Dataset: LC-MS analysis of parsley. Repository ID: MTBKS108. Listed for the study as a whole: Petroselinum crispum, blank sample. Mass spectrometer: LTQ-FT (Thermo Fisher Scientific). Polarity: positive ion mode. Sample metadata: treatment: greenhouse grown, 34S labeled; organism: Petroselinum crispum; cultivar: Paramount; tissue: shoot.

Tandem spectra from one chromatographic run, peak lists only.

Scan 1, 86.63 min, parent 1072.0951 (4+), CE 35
- 60-100%: 908.5752, 1234.8452
- 25-60%: 842.9351, 1292.3469, 1321.1761
- 5-25%: 409.4243, 508.2126, 650.6592, 852.0298, 964.4541, 977.8868, 1001.2166, 1169.3497, 1294.4813, 1300.5988, 1690.6371, 1751.0149, 1816.2311

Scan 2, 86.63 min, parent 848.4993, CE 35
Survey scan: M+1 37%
- 60-100%: 489.3339
- 25-60%: 633.2242, 714.4365
- 5-25%: 263.9945, 325.2816, 369.7000, 371.9249, 440.4119, 507.2899, 548.3327, 598.4706, 617.2770, 666.1866, 678.3225, 706.5877, 720.7664, 761.0863, 790.5213

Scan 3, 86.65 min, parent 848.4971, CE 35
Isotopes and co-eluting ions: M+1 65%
- 60-100%: 489.4211
- 25-60%: 476.2474, 633.5005
- 5-25%: 292.8754, 396.2776, 410.7099, 471.4996, 542.4341, 573.4794, 574.5871, 579.5372, 591.8276, 639.1307, 668.3943, 760.5407, 775.5475, 786.8195, 817.0251

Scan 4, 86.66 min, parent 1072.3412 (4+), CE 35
- 60-100%: 1234.8280
- 25-60%: 908.3567, 1259.6240, 1292.3691
- 5-25%: 409.2681, 722.1323, 843.0571, 845.6033, 851.5640, 887.1720, 899.8523, 909.0132, 909.7091, 1107.4821, 1210.6484, 1235.8064, 1300.6614, 1321.8573

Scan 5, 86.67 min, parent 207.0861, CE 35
- 60-100%: 176.0592
- 5-25%: 128.9209, 132.9912, 146.9382, 150.9801, 175.0094, 177.1105, 179.1621, 189.0376, 192.0695
- 0-5%: 145.0790

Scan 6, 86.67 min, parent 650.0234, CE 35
- 60-100%: 491.2878
- 5-25%: 399.1782, 492.3924, 631.3224
- 0-5%: 400.0904

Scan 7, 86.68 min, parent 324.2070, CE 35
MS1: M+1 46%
- 60-100%: 268.1360

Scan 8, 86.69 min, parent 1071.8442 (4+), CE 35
- 60-100%: 908.7245, 1234.8833, 1235.8044
- 25-60%: 844.9368, 909.4863, 1292.5387, 1293.2671
- 5-25%: 409.2123, 508.5117, 579.2799, 842.8174, 894.7787, 1236.7939, 1259.2537, 1260.0774, 1301.0380, 1316.1108, 1321.9608

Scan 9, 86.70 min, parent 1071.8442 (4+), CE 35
- 60-100%: 908.5825, 1234.8667
- 25-60%: 409.3994, 1235.7688
- 5-25%: 650.3743, 787.8903, 842.8599, 844.6973, 900.2552, 909.5494, 920.1051, 1006.6575, 1025.3920, 1107.6464, 1248.8832, 1292.6609, 1321.6039, 1660.8533

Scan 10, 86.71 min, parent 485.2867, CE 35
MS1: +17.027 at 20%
- 60-100%: 359.1412, 411.3394, 417.2978, 427.3106, 467.4174
- 25-60%: 204.0579, 231.1151, 296.9914, 325.3284, 353.3905, 367.2861, 386.2919, 393.0932, 425.1121
- 5-25%: 223.0208, 253.0492, 279.0597, 317.6553

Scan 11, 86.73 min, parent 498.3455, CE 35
- 60-100%: 480.3465
- 5-25%: 183.9729, 185.0130
- 0-5%: 186.0403

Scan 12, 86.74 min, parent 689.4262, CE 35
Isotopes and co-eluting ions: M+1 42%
- 60-100%: 527.4391
- 25-60%: 671.4831
- 5-25%: 545.4500, 631.5140, 635.4691, 653.5510
- 0-5%: 459.3557, 525.5264

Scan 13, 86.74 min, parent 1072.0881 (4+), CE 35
- 60-100%: 908.7076, 909.6997, 1234.7439, 1293.0582
- 25-60%: 1235.3767, 1236.0667
- 5-25%: 409.3085, 508.4886, 778.7665, 842.8640, 845.8048, 1169.9377, 1227.1187, 1260.6155, 1301.4658, 1321.4196, 1537.9458, 1661.9601

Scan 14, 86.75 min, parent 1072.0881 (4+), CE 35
- 60-100%: 908.5953, 1234.8853
- 25-60%: 909.4987, 1292.4685, 1293.2893
- 5-25%: 409.3117, 508.4558, 843.4991, 845.5310, 1107.8070, 1235.7034, 1248.3978, 1259.3435, 1300.6829, 1321.4811, 1322.4109, 1364.9166, 1371.3230

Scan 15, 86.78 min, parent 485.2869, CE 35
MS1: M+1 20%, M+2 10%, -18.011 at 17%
- 60-100%: 393.2498, 467.3790
- 25-60%: 294.1519, 295.1066, 321.1316, 389.3069, 391.3357, 411.4331, 426.9890, 429.0819, 443.9345, 470.4670
- 5-25%: 280.9682, 289.1211, 353.2930, 371.7643, 468.2522, 481.9898

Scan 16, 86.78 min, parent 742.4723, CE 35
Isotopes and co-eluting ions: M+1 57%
- 60-100%: 683.3312, 725.2687
- 25-60%: 227.1519, 523.6743, 542.9022, 543.7393, 613.2715
- 5-25%: 275.3366, 337.3367, 375.0705, 403.3159, 433.1072, 439.4429, 534.1379, 545.5162, 564.1444, 580.9958, 615.3506

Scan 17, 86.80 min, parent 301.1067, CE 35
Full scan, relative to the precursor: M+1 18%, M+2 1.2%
- 60-100%: 234.0467
- 25-60%: 233.0037

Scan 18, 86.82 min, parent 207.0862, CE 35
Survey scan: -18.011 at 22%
- 60-100%: 176.0015
- 25-60%: 151.0161, 189.0662
- 5-25%: 88.8786, 128.8921, 133.0099, 145.0412, 146.9099, 174.9807, 177.1120, 178.9497, 192.1403
- 0-5%: 110.9951

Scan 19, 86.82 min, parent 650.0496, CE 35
- 60-100%: 491.3648
- 25-60%: 492.4485
- 5-25%: 399.2063, 631.3632
- 0-5%: 632.6174

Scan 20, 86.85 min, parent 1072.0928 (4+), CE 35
- 60-100%: 908.5370, 1234.5598, 1292.5287, 1321.4950
- 25-60%: 787.4554, 909.2892, 1235.4926
- 5-25%: 409.2564, 729.0558, 778.7114, 843.0601, 929.4596, 1183.7642, 1225.4641, 1226.0897, 1574.3872, 1610.5980, 1961.2433

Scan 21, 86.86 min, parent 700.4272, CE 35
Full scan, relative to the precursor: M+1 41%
- 60-100%: 503.3097
- 25-60%: 485.4041
- 5-25%: 307.3583, 429.4842, 439.4908, 459.1962, 521.1991, 629.3077, 647.3336, 665.3234
- 0-5%: 291.2992, 329.3710, 349.2647, 393.1698, 638.2014, 682.6859

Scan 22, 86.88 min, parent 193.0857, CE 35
- 60-100%: 160.9732

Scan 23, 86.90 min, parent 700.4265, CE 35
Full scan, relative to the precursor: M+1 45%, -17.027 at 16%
- 60-100%: 503.2805
- 25-60%: 485.2928, 521.4069
- 5-25%: 247.1776, 253.2701, 271.2336, 393.3015, 401.7653, 405.3663, 411.2205, 467.6582, 633.3254, 647.2763, 665.1689, 666.5543, 681.4987, 682.4392
- 0-5%: 430.3433

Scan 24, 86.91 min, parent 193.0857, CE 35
- 60-100%: 160.9743

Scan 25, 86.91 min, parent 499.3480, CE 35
- 60-100%: 481.3963
- 5-25%: 184.0433, 185.0937, 186.1447, 479.4619

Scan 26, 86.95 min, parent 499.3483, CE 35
- 60-100%: 481.3208
- 5-25%: 184.0258, 184.9918, 186.0795, 479.4188, 480.6589

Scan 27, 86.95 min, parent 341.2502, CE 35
- 60-100%: 323.2998
- 5-25%: 305.2384
- 0-5%: 173.0842, 313.3713

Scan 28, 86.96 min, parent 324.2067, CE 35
- 60-100%: 268.0981

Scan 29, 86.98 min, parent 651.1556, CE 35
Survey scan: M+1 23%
- 60-100%: 271.0811
- 25-60%: 519.0948
- 5-25%: 564.9463
- 0-5%: 475.1511

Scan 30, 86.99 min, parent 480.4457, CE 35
- 60-100%: 421.3148
- 25-60%: 462.3786
- 5-25%: 239.9545, 282.1576, 339.3459, 366.0048, 389.2128, 408.2962, 422.1346, 423.3138, 444.9647, 463.6994

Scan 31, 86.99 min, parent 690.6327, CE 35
- 60-100%: 528.3397
- 25-60%: 654.4567, 672.3006
- 5-25%: 215.0094, 331.1323, 377.0868, 505.5609, 526.2515, 527.0588, 590.5200, 612.0253, 630.1876, 631.3574, 632.5927, 633.4239, 636.6953, 647.4410, 659.1061

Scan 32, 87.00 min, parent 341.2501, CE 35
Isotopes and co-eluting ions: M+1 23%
- 60-100%: 323.3140
- 5-25%: 247.1959, 325.0027
- 0-5%: 181.0169, 245.1488, 305.2177

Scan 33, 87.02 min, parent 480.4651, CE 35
- 60-100%: 421.1797
- 5-25%: 163.0582, 317.2148, 355.4106, 371.2700, 396.1241, 398.9470, 406.2893, 420.2958, 422.2990, 423.3835, 438.0620, 444.4123, 457.3434, 462.5346, 463.3326
- 0-5%: 265.0134, 411.2647

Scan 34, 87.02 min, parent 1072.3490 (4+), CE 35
- 60-100%: 909.4148
- 25-60%: 1234.8765, 1235.5566
- 5-25%: 409.2506, 779.1748, 843.0739, 845.3549, 852.9980, 910.4165, 964.3882, 1236.4148, 1259.7389, 1293.0532, 1293.6610, 1317.5446, 1322.3326, 1539.1417, 1751.6301

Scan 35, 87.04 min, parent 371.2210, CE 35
- 60-100%: 353.2766
- 25-60%: 303.0843
- 5-25%: 149.1133, 158.9837, 243.1956, 257.2442, 270.8118, 283.1793, 335.3872, 339.1389, 342.9595, 355.1662, 362.1394
- 0-5%: 203.1986, 324.0558, 354.3431, 357.3290

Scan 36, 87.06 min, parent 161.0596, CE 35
- 60-100%: 132.9816
- 5-25%: 105.0381, 114.9734
- 0-5%: 142.9896

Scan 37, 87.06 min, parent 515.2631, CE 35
- 60-100%: 385.2310, 485.6897
- 25-60%: 477.0076, 478.2222, 486.3465, 496.9954
- 5-25%: 180.9890, 239.2420, 240.1271, 269.2224, 343.2357, 382.9932, 386.9847, 441.2495, 455.1033, 497.6519, 498.7144, 506.3948

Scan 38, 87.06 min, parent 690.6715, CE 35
- 60-100%: 672.4720
- 25-60%: 528.5275, 632.5153
- 5-25%: 363.1441, 390.0447, 391.6694, 419.1635, 432.1707, 436.5333, 470.7978, 527.3430, 588.2943, 594.7196, 633.6423, 636.6911, 644.1042, 654.3544, 658.0530

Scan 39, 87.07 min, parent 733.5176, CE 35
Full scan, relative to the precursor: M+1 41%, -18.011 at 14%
- 60-100%: 491.4627, 599.4252
- 25-60%: 291.2186, 353.2894, 518.3856, 641.3297, 715.3351
- 5-25%: 325.2858, 381.1385, 383.3617, 395.3201, 469.3420, 483.1935, 490.8484, 515.2836, 539.2972, 677.4333, 716.3310

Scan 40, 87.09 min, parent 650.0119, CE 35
- 60-100%: 631.5427
- 25-60%: 593.0878, 617.5637, 630.8926, 632.5627
- 5-25%: 223.2152, 351.3130, 396.7696, 407.2853, 475.0571, 488.7433, 491.2568, 519.4089, 538.0996, 583.3329, 589.4229, 599.4094, 613.5327

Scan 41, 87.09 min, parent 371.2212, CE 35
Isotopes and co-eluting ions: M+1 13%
- 60-100%: 303.1092, 353.3913
- 5-25%: 133.0335, 142.8904, 146.9311, 179.0984, 182.9276, 240.8463, 253.1779, 283.0934, 311.3137, 325.0776, 327.3347, 335.2984, 343.3412, 352.6590, 355.0318
- 0-5%: 222.2084

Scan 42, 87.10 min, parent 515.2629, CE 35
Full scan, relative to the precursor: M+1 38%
- 60-100%: 385.1133, 478.4252, 485.8563
- 5-25%: 197.1053, 266.9741, 289.2541, 350.2441, 359.4075, 385.8397, 415.0683, 441.2956, 454.9211, 468.7667, 477.1917, 479.3299, 486.4902, 497.0863, 506.6725

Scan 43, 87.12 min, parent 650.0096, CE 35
- 60-100%: 631.2383, 632.3892
- 25-60%: 302.9938, 399.1024, 459.4116, 461.3101, 477.1848, 491.3939, 507.5812, 528.3563, 541.3561, 545.5247, 593.9315, 613.4134, 616.3304
- 5-25%: 519.4917, 531.1429, 543.2796

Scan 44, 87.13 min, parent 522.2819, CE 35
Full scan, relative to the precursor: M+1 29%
- 60-100%: 337.3568
- 5-25%: 478.5162, 504.2579
- 0-5%: 503.4746

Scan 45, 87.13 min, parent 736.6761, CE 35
- 60-100%: 719.5319
- 25-60%: 574.3731, 601.4784, 650.7621, 718.7170
- 5-25%: 306.9485, 320.3248, 324.2583, 327.1885, 338.9301, 380.0297, 493.4031, 514.7866, 602.2086, 646.1221, 674.4118, 676.3502, 683.6400

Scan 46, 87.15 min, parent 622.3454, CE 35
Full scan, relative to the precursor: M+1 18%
- 60-100%: 220.9340, 237.0191, 264.9838
- 25-60%: 207.0642, 308.9246, 352.9360, 514.8832
- 5-25%: 177.0392, 208.8860, 248.9790, 251.2004, 253.1318, 281.0353, 296.8101, 324.7297, 536.2697, 562.2897, 604.4879

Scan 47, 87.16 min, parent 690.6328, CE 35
- 60-100%: 672.4999
- 25-60%: 528.0697
- 5-25%: 253.1536, 311.7192, 367.1480, 373.3258, 374.7855, 381.3379, 526.3134, 544.3630, 546.4564, 551.2460, 580.4771, 598.3719, 616.5381, 632.5027, 653.9935, 654.6638

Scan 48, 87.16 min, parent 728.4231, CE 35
- 60-100%: 531.3388
- 25-60%: 299.1505, 485.4651, 549.0497, 675.1202
- 5-25%: 297.1445, 305.3704, 307.2245, 316.9270, 438.4279, 503.3146, 558.9909, 693.0025, 694.0403, 710.4080
- 0-5%: 215.1597, 319.1575, 519.3405

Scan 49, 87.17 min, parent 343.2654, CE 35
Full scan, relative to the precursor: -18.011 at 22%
- 60-100%: 325.2675
- 5-25%: 221.1389, 255.0539, 287.0081, 315.2540
- 0-5%: 202.9863, 207.2029, 247.0758, 263.3088

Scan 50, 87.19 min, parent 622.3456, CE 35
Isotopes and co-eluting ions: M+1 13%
- 60-100%: 221.0009, 236.9687, 265.0664
- 25-60%: 176.9780, 249.1447, 280.9395
- 5-25%: 190.9464, 207.0870, 251.0219, 252.9554, 309.0132, 352.8445, 395.2198, 496.8954, 512.9323, 514.4532, 515.3238, 604.7210

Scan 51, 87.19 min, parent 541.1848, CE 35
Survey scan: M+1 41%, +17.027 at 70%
- 60-100%: 522.5244, 523.3716
- 25-60%: 311.3333
- 5-25%: 235.1354, 283.1616, 295.1132, 312.8123, 359.3993, 377.1318, 382.3307, 423.3068, 433.3842, 438.3878, 441.5048, 453.1655, 494.2770, 505.2791, 521.2891

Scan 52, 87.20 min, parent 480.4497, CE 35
- 60-100%: 421.3103
- 25-60%: 322.1499, 420.3651, 428.2697, 462.2914, 463.3643
- 5-25%: 171.0191, 226.9540, 229.0989, 284.2942, 321.3900, 325.3567, 362.0920, 366.3929, 434.4624, 436.2384, 439.0016, 470.8703

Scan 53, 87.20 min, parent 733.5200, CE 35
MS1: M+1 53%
- 60-100%: 491.3886, 599.4128
- 25-60%: 221.1173, 289.2998, 291.2045, 352.9522, 483.2546, 507.5656, 513.3580, 715.6856
- 5-25%: 265.1563, 339.1973, 381.3782, 384.9663, 492.2872, 525.3799, 641.7020, 697.5629

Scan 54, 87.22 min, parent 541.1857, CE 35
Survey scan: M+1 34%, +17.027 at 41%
- 60-100%: 522.4460, 523.2696
- 25-60%: 253.1627, 267.0314, 383.3469, 399.1836, 425.4863, 472.2180, 483.3038
- 5-25%: 190.2100, 237.1739, 289.1096, 299.3231, 340.9594, 357.1167, 407.4089, 467.4307, 469.3597

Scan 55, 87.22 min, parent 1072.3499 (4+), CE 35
- 60-100%: 1234.7192
- 25-60%: 778.7861, 908.8734, 1292.3909
- 5-25%: 409.4517, 508.5251, 843.1115, 845.1245, 909.5378, 1215.7830, 1235.7863, 1259.6853, 1293.0339, 1300.3706, 1322.1963, 1804.9143, 1816.4124, 1817.7113

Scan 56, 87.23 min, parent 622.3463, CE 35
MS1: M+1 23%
- 60-100%: 220.9122, 221.9380, 237.9999, 264.9915, 266.1103, 605.3014
- 25-60%: 207.1943, 237.1867, 281.8112, 309.1793, 309.9845, 482.7969, 514.2087, 532.7220, 561.1155, 563.2385, 567.5191, 599.9820

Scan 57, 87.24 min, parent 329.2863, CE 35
- 60-100%: 311.1818
- 5-25%: 175.0568, 229.1104, 241.8689, 249.3011, 250.9338, 253.0073, 255.2258, 269.0295, 283.1874, 292.9513
- 0-5%: 136.9202, 301.1085

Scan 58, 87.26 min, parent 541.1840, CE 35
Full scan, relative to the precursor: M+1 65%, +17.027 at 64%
- 60-100%: 523.2734, 524.3517
- 25-60%: 507.4823
- 5-25%: 190.7835, 253.1805, 270.9784, 311.3343, 325.0494, 363.1788, 370.0314, 377.1675, 385.3900, 405.8697, 406.9166, 467.3823, 468.5413, 497.3230, 525.3805

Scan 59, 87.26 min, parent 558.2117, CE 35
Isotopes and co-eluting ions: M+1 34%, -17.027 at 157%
- 60-100%: 539.3403, 540.6556
- 25-60%: 293.2484, 324.3041, 326.8887, 389.0350, 422.7132, 527.3071
- 5-25%: 235.2454, 277.1324, 294.8795, 362.3353, 392.4495, 409.4671, 498.7414, 525.3870, 528.3889, 541.5795

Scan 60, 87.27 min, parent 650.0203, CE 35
- 60-100%: 631.4970, 632.5578
- 25-60%: 443.1954, 491.2052, 509.5074, 514.6784, 517.2668, 617.7611
- 5-25%: 303.9911, 335.0934, 383.2682, 399.2320, 419.2934, 492.4070, 543.8555, 574.6315, 602.7955, 629.7424

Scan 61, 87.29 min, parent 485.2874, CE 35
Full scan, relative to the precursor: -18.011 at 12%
- 60-100%: 217.1726, 411.4712, 429.2190, 458.2788
- 25-60%: 210.1557, 213.2576, 267.2247, 293.3231, 339.1033, 341.3247, 353.2078, 366.2801, 381.1450, 383.9234, 406.8398, 423.3194, 448.8197, 466.9089

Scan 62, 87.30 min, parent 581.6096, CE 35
- 60-100%: 535.1731, 563.4321
- 25-60%: 521.4113, 523.1804, 545.4554, 564.2598
- 5-25%: 231.1539, 295.2078, 333.6824, 351.2976, 367.0703, 367.9592, 447.1791, 455.2331, 455.8997, 475.4357, 479.5623, 507.1952

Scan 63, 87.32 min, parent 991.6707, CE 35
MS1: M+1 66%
- 60-100%: 496.2678
- 25-60%: 478.3984
- 5-25%: 510.4494, 599.3228

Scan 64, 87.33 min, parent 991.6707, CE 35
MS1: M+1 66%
- 60-100%: 496.3047, 497.3857
- 25-60%: 478.4250, 479.4377
- 5-25%: 511.5239, 599.2115, 600.2886
- 0-5%: 510.4000

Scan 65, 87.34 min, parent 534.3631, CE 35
- 60-100%: 475.2529, 516.4588
- 25-60%: 504.5198
- 5-25%: 184.1071, 197.8564, 205.1523, 261.2449, 317.2567, 355.0579, 372.1819, 399.7809, 402.0521, 465.4828, 486.2408, 489.7156, 492.6502, 500.1098, 517.2820

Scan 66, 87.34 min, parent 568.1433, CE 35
- 60-100%: 368.3287, 432.8448
- 25-60%: 203.0148, 330.9330, 364.8764, 398.7870, 533.6618
- 5-25%: 270.9506, 311.3003, 499.7231

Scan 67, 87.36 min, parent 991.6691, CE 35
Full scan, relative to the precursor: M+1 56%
- 60-100%: 496.3880
- 25-60%: 478.4010
- 5-25%: 510.4735, 599.3104

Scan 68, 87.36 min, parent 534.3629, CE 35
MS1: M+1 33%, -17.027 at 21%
- 60-100%: 475.1149, 516.4217
- 5-25%: 185.0284, 203.1038, 262.3256, 334.0054, 349.2004, 355.2158, 386.2745, 401.7379, 421.0266, 428.0229, 432.3323, 464.7812, 496.4680, 504.4337, 524.8671
- 0-5%: 478.7825

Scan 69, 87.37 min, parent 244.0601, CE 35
- 60-100%: 144.9965, 159.0607
- 25-60%: 80.8966, 116.9228, 198.2377, 225.1368, 226.0863
- 5-25%: 78.9983, 106.9388, 118.0071, 130.9617, 141.1296, 146.0176, 173.0644, 184.2328, 187.2226, 215.0611, 216.0221

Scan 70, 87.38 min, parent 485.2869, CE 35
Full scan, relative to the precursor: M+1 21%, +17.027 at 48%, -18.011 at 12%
- 60-100%: 393.4425, 467.3829
- 25-60%: 387.2169, 425.2215
- 5-25%: 156.9594, 185.1962, 205.2567, 206.9986, 244.9254, 273.3434, 303.1470, 317.2518, 323.7862, 367.1285, 385.3846, 416.8766, 417.4991, 457.4368

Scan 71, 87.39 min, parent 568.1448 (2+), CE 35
- 60-100%: 368.4724, 398.8642, 432.8544
- 25-60%: 203.0229, 330.8791, 364.8615, 533.7263, 796.1625, 796.9893
- 5-25%: 270.9524, 311.3236, 499.4342, 727.8511, 728.9467
- 0-5%: 795.1928

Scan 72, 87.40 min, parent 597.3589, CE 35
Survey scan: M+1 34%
- 60-100%: 327.3004, 461.8994
- 25-60%: 462.7602, 529.6008, 579.2896
- 5-25%: 213.1556, 309.2994, 353.2971, 451.1137, 468.4329, 509.6685, 539.1567, 551.3111, 563.0159, 563.7305, 568.4317, 578.4936, 580.3298

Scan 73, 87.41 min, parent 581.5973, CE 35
- 60-100%: 433.0551, 448.8650, 523.1879, 563.6279
- 25-60%: 228.0642, 255.1808, 367.2818, 368.2978, 407.3967, 409.4018, 431.4705, 441.0760, 445.3300, 489.3184, 521.5525, 535.3901, 540.0869, 564.7355

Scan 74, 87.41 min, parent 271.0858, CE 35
- 60-100%: 203.0143
